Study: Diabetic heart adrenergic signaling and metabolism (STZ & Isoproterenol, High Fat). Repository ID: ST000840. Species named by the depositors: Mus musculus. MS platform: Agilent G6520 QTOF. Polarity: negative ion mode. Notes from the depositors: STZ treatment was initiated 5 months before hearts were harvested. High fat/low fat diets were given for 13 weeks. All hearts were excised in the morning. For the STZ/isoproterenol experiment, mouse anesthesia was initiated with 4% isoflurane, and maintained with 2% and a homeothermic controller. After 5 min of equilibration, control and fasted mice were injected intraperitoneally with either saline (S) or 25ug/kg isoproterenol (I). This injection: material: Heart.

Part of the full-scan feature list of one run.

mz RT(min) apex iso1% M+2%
247.044 1.69 5.6e3 20 49
325.024 1.69 4.7e3 23 41
487.280 1.69 2.6e3 - -
470.257 1.69 2.3e3 - -
228.933 1.69 1.3e3 - -
489.273 1.71 1.7e3 45 -
246.899 1.71 1.5e3 - -
141.018 1.73 3.9e3 - -
188.941 1.74 3.7e3 - -
966.002 1.74 2.0e3 - -
286.910 1.74 2.0e3 - -
461.273 1.74 1.7e3 - -
407.280 1.76 1.4e3 - -
197.808 1.84 2.1e3 - -
195.812 1.84 1.9e3 - -
246.937 1.84 1.5e3 - -
433.295 1.86 2.7e3 - -
543.235 1.86 2.1e3 - -
617.279 1.86 1.7e3 - -
483.208 1.86 1.6e3 - -
527.243 1.86 1.6e3 33 77
517.254 1.86 1.3e3 - -
487.268 1.88 2.0e3 - -
623.316 1.88 1.4e3 40 -
655.318 1.88 1.4e3 - -
195.811 1.89 1.9e3 - -
402.315 1.89 1.8e3 40 -
499.210 1.89 1.5e3 - -
557.246 1.89 1.5e3 - -
541.243 1.89 1.4e3 - -
515.259 1.89 1.4e3 - -
416.269 1.91 1.4e3 - -
469.206 1.91 1.4e3 - -
493.239 1.91 1.3e3 - -
617.269 1.93 1.7e3 - -
615.275 1.93 1.4e3 - -
601.263 1.94 1.6e3 44 -
116.963 1.94 1.4e3 - -
600.244 1.94 1.4e3 - -
242.177 1.96 1.9e4 - -
621.319 1.96 2.3e3 42 57
59.015 1.98 7.2e3 - -
585.340 1.98 4.4e3 34 -
338.332 1.98 3.5e3 - -
545.243 1.98 1.3e3 - -
285.271 1.98 1.3e3 - -
389.294 2.01 4.9e3 32 -
223.134 2.01 3.4e3 - -
243.180 2.01 3.3e3 - -
309.298 2.01 1.8e3 - -
635.219 2.01 1.3e3 - -
157.124 2.03 1.5e4 12 -
581.959 2.03 2.7e3 - -
334.311 2.03 2.1e3 - -
352.322 2.03 1.8e3 - -
586.346 2.03 1.6e3 - -
617.275 2.03 1.3e3 - -
996.011 2.04 2.2e4 25 -
255.233 2.04 2.1e4 19 3
331.269 2.04 2.7e3 27 -
113.061 2.04 1.7e3 - -
214.146 2.04 1.4e3 - -
727.995 2.06 4.1e3 21 -
405.302 2.06 1.4e3 - -
417.323 2.07 1.1e4 30 -
308.297 2.07 6.5e3 - -
426.359 2.07 2.5e3 - -
350.308 2.07 1.8e3 - -
336.328 2.09 1.2e5 24 4
283.265 2.09 3.5e4 21 -
648.630 2.09 1.1e4 48 15
405.158 2.09 8.2e3 39 -
281.249 2.09 4.8e3 23 -
674.644 2.09 4.6e3 52 -
599.237 2.09 4.4e3 54 -
366.338 2.09 4.4e3 30 -
632.633 2.09 3.4e3 44 -
285.100 2.09 2.8e3 - -
364.360 2.09 2.3e3 - -
329.288 2.09 2.1e3 - -
391.290 2.09 2.0e3 - -
345.284 2.09 1.6e3 - -
299.040 2.09 1.4e3 - -
794.312 2.09 1.3e3 56 -
401.327 2.11 9.2e3 - -
223.029 2.11 7.8e3 16 -
297.048 2.11 7.3e3 - -
551.343 2.11 6.7e3 46 -
708.650 2.11 6.5e3 46 -
641.573 2.11 5.2e3 46 25
165.041 2.11 4.4e3 - -
239.061 2.11 4.4e3 - -
123.012 2.11 4.1e3 - -
371.068 2.11 3.3e3 - -
734.665 2.11 2.8e3 - -
403.317 2.11 2.4e3 - -
473.385 2.11 2.3e3 - -
92.929 2.11 2.0e3 - -
359.117 2.11 1.8e3 - -
149.008 2.11 1.3e3 - -
702.594 2.11 1.3e3 - -
330.918 2.11 1.3e3 - -
108.997 2.12 6.5e3 - -
258.921 2.12 4.6e3 - -
186.974 2.12 2.1e3 - -
268.801 2.12 2.0e3 - -
842.585 2.12 1.6e3 - -
152.884 2.12 1.4e3 - -
150.887 2.12 1.4e3 - -
784.622 2.14 5.1e3 - -
906.672 2.14 3.2e3 60 62
932.687 2.14 3.0e3 72 80
826.632 2.14 2.6e3 - -
850.645 2.14 2.5e3 81 64
599.524 2.14 2.3e3 42 40
800.617 2.14 2.2e3 61 -
509.360 2.14 2.1e3 - -
849.657 2.14 2.0e3 - -
827.623 2.14 1.8e3 67 -
629.499 2.14 1.7e3 - -
136.935 2.14 1.5e3 - -
810.635 2.14 1.5e3 53 -
699.613 2.14 1.4e3 - -
587.320 2.16 5.7e3 54 59
874.688 2.16 3.9e3 58 -
404.310 2.16 3.7e3 - -
365.248 2.16 3.2e3 21 -
1017.222 2.16 1.9e3 78 57
657.512 2.16 1.8e3 - -
1010.723 2.16 1.8e3 99 -
396.278 2.16 1.6e3 - -
1015.224 2.16 1.6e3 89 -
393.278 2.17 1.9e4 27 39
655.503 2.17 4.4e3 - -
681.534 2.17 3.4e3 - -
698.619 2.17 3.3e3 - -
1165.258 2.17 2.6e3 80 54
1163.262 2.17 2.0e3 98 -
749.595 2.17 1.8e3 58 -
770.364 2.17 1.6e3 - -
672.600 2.17 1.4e3 - -
695.626 2.17 1.3e3 - -
755.549 2.17 1.3e3 - -
710.622 2.19 5.4e4 49 62
402.315 2.19 6.9e3 - -
753.562 2.19 2.6e3 60 -
656.517 2.19 1.9e3 - -
737.346 2.19 1.3e3 - -
716.626 2.21 1.5e3 - -
684.607 2.22 1.4e5 46 44
677.549 2.22 1.8e4 56 65
694.625 2.22 2.4e3 - -
653.458 2.22 2.0e3 - -
696.621 2.22 1.5e3 - -
993.953 2.22 1.4e3 - -
738.639 2.22 1.4e3 - -
668.607 2.24 1.0e4 53 51
751.577 2.24 3.0e3 60 -
798.394 2.24 1.9e3 - -
991.951 2.26 3.1e3 - -
700.620 2.26 2.0e3 - -
737.335 2.26 1.5e3 75 -
1017.961 2.27 4.1e3 27 37
841.967 2.29 4.8e3 20 -
1159.990 2.29 2.5e3 30 40
682.576 2.29 2.3e3 - -
613.899 2.29 1.6e3 - -
955.973 2.31 5.8e5 20 34
709.943 2.31 7.6e3 23 39
1112.986 2.31 2.3e3 28 -
102.976 2.31 2.1e3 - -
437.302 2.31 1.9e3 30 -
395.093 2.31 1.6e3 - -
745.924 2.31 1.3e3 - -
982.991 2.32 2.2e4 23 5
119.036 2.32 2.1e4 8 -
1122.019 2.32 1.7e3 - -
575.251 2.32 1.5e3 - -
691.974 2.32 1.5e3 - -
689.613 2.32 1.4e3 - -
441.133 2.34 3.4e4 32 48
116.929 2.34 1.8e4 - -
635.213 2.34 4.2e3 - -
321.075 2.34 3.8e3 28 44
889.963 2.34 2.0e3 - -
247.046 2.34 1.8e3 - -
1010.005 2.34 1.7e3 - -
383.067 2.34 1.4e3 - -
134.895 2.36 1.9e4 - -
367.244 2.36 1.6e4 26 41
501.102 2.36 2.5e3 - -
135.895 2.36 2.4e3 - -
461.183 2.36 2.2e3 - -
649.283 2.36 2.1e3 - -
579.245 2.36 2.0e3 - -
505.216 2.36 1.9e3 - -
651.289 2.36 1.7e3 - -
577.252 2.36 1.7e3 - -
850.637 2.36 1.6e3 - -
667.290 2.36 1.6e3 - -
